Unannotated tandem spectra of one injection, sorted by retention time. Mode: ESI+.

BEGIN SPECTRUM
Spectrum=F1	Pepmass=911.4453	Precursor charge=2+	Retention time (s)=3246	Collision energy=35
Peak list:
705.883	316
731.273	348
731.880	342
764.914	171
789.353	149
800.344	193
828.742	473
849.538	265
860.509	405
890.675	165
962.489	365
973.435	374
1020.638	486
1091.433	999
1148.372	271
1316.402	134
1348.006	189
1811.188	718
END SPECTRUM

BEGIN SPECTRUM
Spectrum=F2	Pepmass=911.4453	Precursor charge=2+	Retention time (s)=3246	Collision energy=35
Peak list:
506.352	143
674.264	132
731.312	746
789.481	81
800.437	378
849.356	266
860.475	322
861.492	57
918.695	86
962.520	282
973.391	291
1010.094	61
1021.464	93
1091.424	999
1092.624	174
1148.706	101
1316.503	350
1317.664	88
END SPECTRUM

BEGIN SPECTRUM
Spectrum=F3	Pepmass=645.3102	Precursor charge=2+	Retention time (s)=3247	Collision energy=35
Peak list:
418.969	195
431.918	436
456.351	176
507.448	182
562.756	252
572.465	408
579.653	397
588.972	371
601.249	170
625.029	413
625.784	999
627.255	822
628.695	317
636.336	347
755.230	212
769.334	374
901.449	308
949.251	196
END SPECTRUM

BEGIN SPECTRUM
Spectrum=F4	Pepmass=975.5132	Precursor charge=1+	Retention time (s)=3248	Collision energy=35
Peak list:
500.793	127
542.319	144
582.524	325
586.433	303
597.398	138
615.353	151
633.281	195
729.632	178
771.120	394
813.234	589
823.216	999
878.231	609
901.950	405
930.485	302
931.679	129
936.447	334
950.542	780
957.173	375
END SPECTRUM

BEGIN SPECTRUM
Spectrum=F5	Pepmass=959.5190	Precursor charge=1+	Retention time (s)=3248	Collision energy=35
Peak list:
567.591	209
581.199	68
606.358	282
751.978	316
771.633	295
806.386	223
807.910	259
821.047	69
863.133	375
864.380	330
905.942	802
913.790	204
915.361	999
937.563	523
941.274	445
END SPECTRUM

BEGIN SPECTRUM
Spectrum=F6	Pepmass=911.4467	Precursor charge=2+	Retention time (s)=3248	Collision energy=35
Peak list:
509.557	194
516.933	152
676.931	201
731.427	505
751.328	166
789.548	172
800.563	335
849.365	424
860.371	532
962.433	450
973.279	337
996.090	142
1044.248	166
1059.882	161
1091.495	999
1111.738	128
1316.438	393
1815.323	336
END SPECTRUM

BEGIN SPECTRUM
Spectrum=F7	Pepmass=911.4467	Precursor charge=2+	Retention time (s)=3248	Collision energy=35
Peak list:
506.499	102
707.532	93
731.371	519
786.735	112
800.357	561
801.681	125
828.811	97
849.370	253
860.399	186
882.371	229
962.600	308
973.640	262
1072.594	85
1091.477	999
1092.645	179
1148.418	97
1171.632	121
1316.701	237
END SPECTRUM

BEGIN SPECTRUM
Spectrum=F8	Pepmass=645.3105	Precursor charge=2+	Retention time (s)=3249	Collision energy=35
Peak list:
275.142	345
306.841	216
445.883	999
483.779	653
551.450	825
585.601	906
617.363	317
627.189	403
752.260	159
785.024	555
844.997	502
873.716	417
893.678	682
1063.258	458
END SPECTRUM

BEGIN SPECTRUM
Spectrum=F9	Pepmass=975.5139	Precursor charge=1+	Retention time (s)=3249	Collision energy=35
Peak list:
300.846	114
482.314	677
555.458	260
597.281	297
615.716	527
619.130	174
623.147	353
672.516	874
706.398	999
727.198	644
748.156	438
851.427	515
947.494	226
END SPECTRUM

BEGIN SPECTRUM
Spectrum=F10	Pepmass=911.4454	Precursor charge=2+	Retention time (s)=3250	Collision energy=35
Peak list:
731.325	680
800.400	438
849.385	394
860.400	489
873.483	112
893.174	152
957.266	144
962.314	432
969.724	351
970.489	166
973.460	212
1091.632	999
1113.129	214
1148.255	285
1208.102	150
1296.443	245
1298.639	128
1316.791	219
END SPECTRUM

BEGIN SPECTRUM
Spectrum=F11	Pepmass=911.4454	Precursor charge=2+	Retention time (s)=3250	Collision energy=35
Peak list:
506.294	306
731.302	793
789.336	174
800.401	607
849.370	384
860.427	402
962.519	253
963.568	219
973.162	254
973.881	169
1091.348	999
1092.151	267
1092.903	155
1219.933	78
1316.506	543
1317.553	146
1542.937	92
1771.182	95
END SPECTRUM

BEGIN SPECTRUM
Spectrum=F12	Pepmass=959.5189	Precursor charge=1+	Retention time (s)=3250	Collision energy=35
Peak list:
348.352	503
439.234	178
504.858	51
508.311	363
522.312	71
583.090	116
729.843	381
813.520	46
839.648	179
841.440	51
870.189	180
923.033	999
END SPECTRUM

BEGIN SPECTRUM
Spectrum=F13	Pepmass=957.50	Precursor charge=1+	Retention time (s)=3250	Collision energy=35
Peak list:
518.673	323
644.776	167
650.707	140
714.519	144
744.599	154
755.257	134
819.370	131
835.308	198
841.365	122
860.097	148
891.724	158
899.155	239
910.291	157
912.062	158
919.790	999
924.520	182
932.508	250
938.505	158
END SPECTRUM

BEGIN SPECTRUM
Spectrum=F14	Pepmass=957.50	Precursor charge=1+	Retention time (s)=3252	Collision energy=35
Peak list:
444.253	103
462.058	137
543.370	150
568.003	206
683.284	152
792.707	81
834.746	557
863.950	258
867.814	215
895.308	640
920.086	999
923.591	319
925.735	79
939.261	234
940.607	79
END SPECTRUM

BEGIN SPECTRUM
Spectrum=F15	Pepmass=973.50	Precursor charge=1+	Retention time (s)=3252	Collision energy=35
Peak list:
598.288	275
620.483	200
629.500	229
674.370	355
730.347	424
731.557	937
751.525	667
791.157	485
808.327	214
858.631	354
888.714	369
889.999	559
945.408	684
951.279	989
955.266	999
955.878	199
958.455	234
959.453	347
END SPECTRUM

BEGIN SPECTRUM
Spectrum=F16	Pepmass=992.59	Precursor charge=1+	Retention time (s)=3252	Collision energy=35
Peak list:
396.391	105
638.122	60
725.634	130
789.423	144
848.353	173
854.666	176
897.648	999
935.885	84
946.839	952
947.575	500
948.349	184
949.088	186
965.712	59
974.459	51
980.364	286
986.355	98
END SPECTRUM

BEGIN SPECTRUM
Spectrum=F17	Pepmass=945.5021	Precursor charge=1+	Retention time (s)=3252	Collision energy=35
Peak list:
665.091	569
707.525	187
736.473	119
741.068	292
751.196	999
757.081	372
782.934	509
783.965	173
790.027	151
818.563	598
863.480	396
882.695	137
888.199	629
891.607	107
895.779	616
911.533	893
915.379	420
927.830	863
END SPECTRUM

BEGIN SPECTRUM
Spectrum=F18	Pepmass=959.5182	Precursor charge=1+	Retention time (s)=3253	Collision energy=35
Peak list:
613.404	316
638.469	211
701.677	194
735.527	280
770.467	208
782.529	378
788.615	978
807.667	236
834.026	599
898.010	309
900.561	400
906.203	259
929.735	252
931.710	420
934.212	999
940.351	627
941.396	274
942.526	312
END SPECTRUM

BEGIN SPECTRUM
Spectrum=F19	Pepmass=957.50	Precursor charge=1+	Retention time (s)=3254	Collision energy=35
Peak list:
334.376	500
809.473	422
853.834	894
872.306	71
902.245	749
918.377	999
922.569	182
939.620	257
END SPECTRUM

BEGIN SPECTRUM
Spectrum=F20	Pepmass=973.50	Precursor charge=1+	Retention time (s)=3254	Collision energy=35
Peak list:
276.905	233
279.848	75
838.774	999
952.456	408
END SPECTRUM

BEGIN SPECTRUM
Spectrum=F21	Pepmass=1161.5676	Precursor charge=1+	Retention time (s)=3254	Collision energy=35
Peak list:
606.050	161
681.837	232
985.567	83
1048.771	166
1073.784	999
1101.668	945
1102.618	290
1105.801	175
END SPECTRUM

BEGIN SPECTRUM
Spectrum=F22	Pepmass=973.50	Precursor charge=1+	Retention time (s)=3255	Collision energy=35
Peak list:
386.770	122
485.419	966
488.316	208
507.874	308
548.661	800
583.099	497
647.105	465
665.533	966
683.962	112
757.316	102
843.629	999
855.252	855
875.801	227
915.413	181
END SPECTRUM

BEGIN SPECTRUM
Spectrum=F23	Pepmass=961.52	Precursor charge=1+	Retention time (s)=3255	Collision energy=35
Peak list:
285.312	126
310.051	281
632.896	441
772.738	966
801.690	389
806.866	463
813.117	236
863.197	171
865.583	268
870.572	594
916.770	999
END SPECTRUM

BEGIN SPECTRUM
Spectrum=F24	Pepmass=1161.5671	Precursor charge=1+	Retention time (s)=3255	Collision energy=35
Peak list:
604.716	242
684.840	502
785.429	925
811.279	194
817.146	271
819.973	597
842.836	999
911.282	215
1029.724	206
1073.007	877
1117.687	134
1132.238	306
1143.747	235
1147.399	791
END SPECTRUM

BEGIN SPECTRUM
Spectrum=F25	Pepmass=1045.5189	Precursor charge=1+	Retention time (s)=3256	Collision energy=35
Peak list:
541.633	829
666.515	385
751.312	259
787.224	293
869.512	638
942.105	963
1026.618	999
END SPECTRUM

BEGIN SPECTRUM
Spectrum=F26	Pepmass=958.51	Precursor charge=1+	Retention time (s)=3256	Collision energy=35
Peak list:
562.127	47
613.978	650
652.551	153
743.226	153
858.637	192
907.904	946
911.722	120
923.476	999
940.426	68
END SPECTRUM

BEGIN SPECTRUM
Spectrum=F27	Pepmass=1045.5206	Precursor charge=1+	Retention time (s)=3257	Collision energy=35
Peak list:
306.818	336
451.120	333
454.521	65
607.145	81
991.640	999
994.242	279
999.399	81
END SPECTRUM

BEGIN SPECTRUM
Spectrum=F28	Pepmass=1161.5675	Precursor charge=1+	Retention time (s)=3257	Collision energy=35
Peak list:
333.077	451
592.020	117
692.544	335
788.408	167
795.936	302
927.045	65
954.864	999
1008.413	302
1051.850	47
1111.622	317
1120.105	371
1143.448	210
END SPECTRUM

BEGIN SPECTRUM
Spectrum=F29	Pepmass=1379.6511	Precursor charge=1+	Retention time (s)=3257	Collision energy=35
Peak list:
966.324	351
1142.571	492
1362.314	999
END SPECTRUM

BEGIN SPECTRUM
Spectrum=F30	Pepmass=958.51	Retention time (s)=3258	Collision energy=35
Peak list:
288.267	76
461.420	191
606.939	122
611.804	142
615.300	107
632.222	81
655.435	145
680.610	74
724.250	999
822.726	274
845.458	198
878.768	67
892.009	310
929.219	334
937.800	67
942.583	310
943.539	465
946.043	408
END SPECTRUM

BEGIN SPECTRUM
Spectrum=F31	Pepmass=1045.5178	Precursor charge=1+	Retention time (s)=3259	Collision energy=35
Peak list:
937.761	999
990.302	210
END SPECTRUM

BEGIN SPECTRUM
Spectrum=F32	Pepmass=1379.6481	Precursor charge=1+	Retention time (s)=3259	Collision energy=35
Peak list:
881.957	71
1285.689	999
1286.817	111
END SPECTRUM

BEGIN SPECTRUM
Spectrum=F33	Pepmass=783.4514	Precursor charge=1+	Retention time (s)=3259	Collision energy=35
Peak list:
375.163	63
457.380	436
491.513	246
583.377	87
592.742	262
638.419	334
654.488	87
700.227	728
701.496	459
721.235	560
768.812	999
END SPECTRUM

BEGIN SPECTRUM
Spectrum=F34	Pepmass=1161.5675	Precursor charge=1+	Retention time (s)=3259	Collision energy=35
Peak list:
332.733	167
647.631	286
803.263	181
823.748	908
1031.348	272
1108.279	204
1140.066	999
END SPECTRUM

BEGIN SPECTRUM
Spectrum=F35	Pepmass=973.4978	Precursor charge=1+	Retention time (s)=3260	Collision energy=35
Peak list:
453.258	261
515.257	95
576.247	467
789.375	114
843.611	505
864.302	708
865.694	445
877.383	74
901.067	458
910.783	764
919.597	400
938.134	244
941.287	458
942.710	117
946.640	405
956.333	254
957.323	271
962.554	999
END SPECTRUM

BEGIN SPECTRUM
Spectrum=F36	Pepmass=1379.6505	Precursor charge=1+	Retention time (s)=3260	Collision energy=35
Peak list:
610.496	132
895.478	999
1151.791	657
1221.801	456
1273.905	302
1316.798	726
END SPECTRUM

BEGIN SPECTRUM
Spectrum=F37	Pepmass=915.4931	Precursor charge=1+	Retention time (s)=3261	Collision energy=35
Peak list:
363.312	120
613.769	118
682.658	118
813.453	79
816.299	85
897.357	999
END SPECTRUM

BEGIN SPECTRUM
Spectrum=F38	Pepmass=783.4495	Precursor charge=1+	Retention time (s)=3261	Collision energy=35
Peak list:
227.063	282
390.211	450
519.334	256
537.141	330
651.020	444
652.249	287
667.384	293
685.879	415
691.303	309
700.834	931
723.314	498
732.483	301
736.444	585
742.280	999
747.322	353
762.995	373
764.593	819
765.320	579
END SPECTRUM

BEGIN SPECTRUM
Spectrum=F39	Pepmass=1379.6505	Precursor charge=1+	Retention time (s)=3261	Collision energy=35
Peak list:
537.441	84
751.728	470
1330.679	999
END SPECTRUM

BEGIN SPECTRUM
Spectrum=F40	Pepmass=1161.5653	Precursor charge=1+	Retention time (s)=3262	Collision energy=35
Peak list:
476.576	296
546.595	172
634.591	153
673.869	99
686.488	202
819.858	244
842.013	86
1013.664	442
1115.475	346
1140.355	999
END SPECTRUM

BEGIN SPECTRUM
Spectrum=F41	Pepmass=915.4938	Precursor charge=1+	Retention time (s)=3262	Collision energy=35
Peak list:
431.131	118
551.296	93
564.611	384
626.495	350
735.458	156
781.317	103
816.854	999
877.432	381
897.072	440
901.737	744
END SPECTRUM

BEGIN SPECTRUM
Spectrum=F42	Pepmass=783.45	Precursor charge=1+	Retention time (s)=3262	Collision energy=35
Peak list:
314.298	582
399.240	307
457.465	497
467.385	205
497.986	534
600.867	265
614.082	389
620.682	360
651.483	676
672.241	999
692.576	495
708.217	448
709.425	176
730.007	709
752.313	200
755.438	562
763.695	427
765.495	713
END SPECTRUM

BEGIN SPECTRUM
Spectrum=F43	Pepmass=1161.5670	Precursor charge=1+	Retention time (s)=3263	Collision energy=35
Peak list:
442.395	53
629.145	53
686.866	127
809.782	81
914.702	258
972.905	147
1003.827	152
1078.616	778
1141.483	999
END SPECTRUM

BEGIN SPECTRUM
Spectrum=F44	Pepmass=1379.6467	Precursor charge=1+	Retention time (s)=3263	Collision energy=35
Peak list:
433.704	682
485.265	999
END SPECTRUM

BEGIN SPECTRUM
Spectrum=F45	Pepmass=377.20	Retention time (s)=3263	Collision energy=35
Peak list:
219.140	54
232.177	43
242.128	47
277.116	107
295.147	999
305.166	43
311.291	41
327.376	63
341.402	49
358.737	347
END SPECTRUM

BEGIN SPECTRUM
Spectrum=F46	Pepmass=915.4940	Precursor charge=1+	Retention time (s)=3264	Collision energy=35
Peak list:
283.519	614
321.440	999
590.299	632
865.458	187
866.636	491
END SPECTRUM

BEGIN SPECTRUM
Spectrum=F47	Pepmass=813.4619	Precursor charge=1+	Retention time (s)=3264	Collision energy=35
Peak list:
367.353	68
379.169	49
409.432	62
421.788	113
431.513	71
439.504	154
457.347	405
474.848	98
490.339	79
597.576	180
615.267	999
633.048	226
777.536	111
795.883	85
END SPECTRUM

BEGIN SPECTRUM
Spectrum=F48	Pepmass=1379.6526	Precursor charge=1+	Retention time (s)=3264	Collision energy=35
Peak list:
642.525	817
879.789	231
959.052	447
1015.612	263
1196.188	999
1280.718	675
1328.155	365
END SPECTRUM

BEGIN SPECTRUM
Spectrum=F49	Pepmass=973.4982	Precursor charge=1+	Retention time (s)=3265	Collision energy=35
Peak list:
398.398	53
584.135	88
629.262	120
639.612	175
724.545	62
730.468	484
750.221	147
889.136	175
906.600	999
908.520	512
915.470	103
916.262	215
921.719	95
942.556	503
951.251	734
956.892	474
958.059	194
END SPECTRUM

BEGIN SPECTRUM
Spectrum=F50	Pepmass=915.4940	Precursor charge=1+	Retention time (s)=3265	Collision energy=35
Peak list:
343.970	340
470.087	245
633.323	885
872.159	902
902.026	999
END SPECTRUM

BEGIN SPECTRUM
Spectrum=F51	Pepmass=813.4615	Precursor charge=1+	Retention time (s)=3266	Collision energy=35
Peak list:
323.280	49
381.285	138
421.208	268
439.296	599
457.518	688
595.139	52
597.302	389
614.859	257
615.466	999
633.152	298
664.396	47
704.027	73
724.388	110
732.326	206
769.593	56
795.405	151
798.313	47
802.029	54
END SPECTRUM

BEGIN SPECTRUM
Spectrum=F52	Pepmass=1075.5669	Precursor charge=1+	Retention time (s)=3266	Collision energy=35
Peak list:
325.157	130
342.149	340
445.441	195
454.714	174
481.079	134
981.745	581
1060.714	999
END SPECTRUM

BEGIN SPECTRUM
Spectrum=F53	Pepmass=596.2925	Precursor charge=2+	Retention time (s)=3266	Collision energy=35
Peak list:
415.536	151
514.690	629
533.972	256
555.255	235
574.009	442
575.242	818
577.086	602
578.423	999
608.146	158
644.652	278
655.913	330
680.743	625
683.072	200
701.196	208
719.103	171
827.518	211
1043.375	177
1153.437	261
END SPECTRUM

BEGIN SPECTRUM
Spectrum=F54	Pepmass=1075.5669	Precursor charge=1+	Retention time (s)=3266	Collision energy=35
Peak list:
450.806	999
863.713	198
996.433	715
1013.535	732
END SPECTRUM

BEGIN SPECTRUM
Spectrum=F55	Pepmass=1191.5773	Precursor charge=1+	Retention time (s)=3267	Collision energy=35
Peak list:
515.148	814
534.689	772
1093.314	616
1126.458	999
END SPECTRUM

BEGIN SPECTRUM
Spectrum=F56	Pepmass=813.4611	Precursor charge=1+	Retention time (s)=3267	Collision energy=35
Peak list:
339.210	51
351.393	55
403.429	40
405.191	42
421.276	125
439.263	552
439.950	53
457.333	817
509.196	46
579.254	90
597.225	260
597.825	58
614.772	132
615.390	999
632.227	65
633.203	353
726.399	71
END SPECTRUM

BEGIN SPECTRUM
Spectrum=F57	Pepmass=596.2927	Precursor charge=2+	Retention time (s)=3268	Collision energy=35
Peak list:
287.173	63
386.411	173
402.016	389
455.546	542
477.243	372
521.050	165
530.797	128
547.403	324
559.306	428
560.336	694
577.172	82
578.078	810
581.339	124
739.953	528
803.062	99
828.328	999
878.056	521
890.835	253
END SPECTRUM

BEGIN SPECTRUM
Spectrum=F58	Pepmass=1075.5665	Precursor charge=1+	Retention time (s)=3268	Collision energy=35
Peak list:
656.965	861
792.215	245
939.638	698
974.285	515
1053.932	225
1060.687	999
END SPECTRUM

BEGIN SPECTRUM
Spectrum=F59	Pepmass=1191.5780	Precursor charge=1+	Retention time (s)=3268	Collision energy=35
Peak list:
643.885	72
887.880	41
1013.572	47
1071.749	157
1119.120	76
1147.361	326
1152.026	999
1167.638	55
1173.474	332
END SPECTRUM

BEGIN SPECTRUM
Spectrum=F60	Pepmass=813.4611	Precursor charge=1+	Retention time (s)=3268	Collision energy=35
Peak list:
399.311	75
439.343	599
440.411	141
457.434	999
458.470	196
463.543	64
579.502	103
580.360	49
597.300	268
598.541	55
614.732	114
615.438	955
616.331	391
632.893	204
633.726	290
692.801	41
782.596	62
796.046	62
END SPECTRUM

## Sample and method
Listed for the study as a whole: food metagenome, blank sample
Mass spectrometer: LTQ-FT (Thermo Fisher Scientific)
Sample: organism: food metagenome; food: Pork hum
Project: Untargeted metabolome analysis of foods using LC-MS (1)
